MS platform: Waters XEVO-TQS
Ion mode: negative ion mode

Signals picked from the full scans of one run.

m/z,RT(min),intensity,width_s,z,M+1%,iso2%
233.393,3.19,3.5e6,12,-,-,-
255.165,3.19,3.1e6,37,-,-,-
254.973,3.19,3.0e6,16,-,-,-
513.075,3.19,2.1e6,16,-,-,-
168.139,3.19,2.1e6,6,-,-,-
310.810,3.19,2.1e6,18,-,-,-
168.075,3.19,2.1e6,10,-,-,-
168.203,3.19,2.0e6,12,-,-,-
157.189,3.19,1.9e6,22,-,-,-
203.360,3.19,1.8e6,14,-,-,-
156.676,3.19,1.7e6,14,-,-,-
218.473,3.19,1.4e6,37,-,-,-
189.144,3.19,1.3e6,18,-,-,-
291.088,3.19,1.2e6,22,-,-,-
133.109,3.19,1.2e6,27,-,-,-
209.124,3.19,9.3e5,16,-,-,-
255.614,3.23,2.7e6,10,-,-,-
117.163,3.23,2.5e6,43,-,-,-
175.184,3.23,2.5e6,18,-,-,-
396.931,3.23,1.8e6,59,-,-,-
286.734,3.23,1.7e6,22,-,-,-
337.063,3.23,1.5e6,20,-,-,-
513.523,3.23,1.5e6,20,-,-,-
396.547,3.23,1.4e6,20,-,-,-
173.839,3.23,1.4e6,29,-,-,-
464.992,3.23,1.2e6,20,-,-,-
245.048,3.26,1.5e6,29,-,-,-
264.578,3.26,9.6e5,18,-,-,-
255.485,3.30,1.6e6,59,-,-,-
245.176,3.30,1.4e6,41,-,-,-
254.781,3.33,2.3e6,33,-,-,-
235.122,3.33,1.8e6,27,-,-,-
254.717,3.33,1.1e6,37,-,-,-
174.095,3.33,1.0e6,27,-,-,-
286.862,3.36,1.7e6,31,-,-,-
282.956,3.36,1.4e6,10,-,-,-
286.670,3.36,1.4e6,47,-,-,-
232.561,3.40,2.6e6,27,-,-,-
293.009,3.40,1.8e6,88,-,-,-
292.881,3.43,2.8e6,22,-,-,-
